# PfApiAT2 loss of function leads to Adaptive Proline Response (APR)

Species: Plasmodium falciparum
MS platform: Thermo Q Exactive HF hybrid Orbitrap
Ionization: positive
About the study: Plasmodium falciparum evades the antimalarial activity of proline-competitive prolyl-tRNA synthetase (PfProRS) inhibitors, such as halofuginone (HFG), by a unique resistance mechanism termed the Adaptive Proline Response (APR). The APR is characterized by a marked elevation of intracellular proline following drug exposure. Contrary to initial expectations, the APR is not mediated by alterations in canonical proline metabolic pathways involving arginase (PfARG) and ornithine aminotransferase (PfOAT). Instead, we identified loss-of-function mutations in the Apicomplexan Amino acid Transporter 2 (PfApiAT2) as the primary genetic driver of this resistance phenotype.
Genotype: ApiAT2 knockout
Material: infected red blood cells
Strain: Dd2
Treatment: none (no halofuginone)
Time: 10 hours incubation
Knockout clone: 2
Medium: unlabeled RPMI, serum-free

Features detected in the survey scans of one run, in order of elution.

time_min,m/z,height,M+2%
8.82,167.031,2.8e5,-
8.82,231.097,5.0e5,-
8.82,85.028,3.3e5,-
8.83,124.087,1.4e6,-
8.83,70.065,4.2e5,-
8.83,552.266,3.7e5,-
8.83,444.208,2.8e5,-
8.83,404.213,1.0e6,-
8.85,104.107,2.7e6,-
8.85,70.065,4.1e5,-
8.85,187.218,2.7e5,-
8.86,125.986,1.4e6,-
8.87,110.009,2.1e6,-
8.87,541.298,3.3e5,-
8.88,353.219,6.0e5,-
8.88,84.960,1.8e6,-
8.88,70.065,5.3e5,-
8.89,118.086,2.5e6,-
8.89,102.128,1.8e6,-
8.89,186.230,3.9e5,-
8.89,252.095,1.1e6,-
8.89,147.076,3.9e5,-
8.89,268.069,2.7e5,-
8.89,261.088,2.7e5,-
8.90,124.087,1.3e6,-
8.90,148.133,3.6e5,-
8.90,162.112,3.1e6,-
8.90,167.013,3.0e6,-
8.90,462.232,8.4e5,-
8.91,143.997,2.3e6,-
8.91,128.019,1.1e6,-
8.91,484.214,3.4e5,-
8.91,116.071,2.7e6,-
8.91,104.107,2.3e6,-
8.91,102.128,1.9e6,-
8.91,368.229,6.2e5,-
8.92,244.129,1.3e6,-
8.93,116.071,2.4e6,-
8.94,442.256,4.2e5,-
8.94,130.050,2.8e5,-
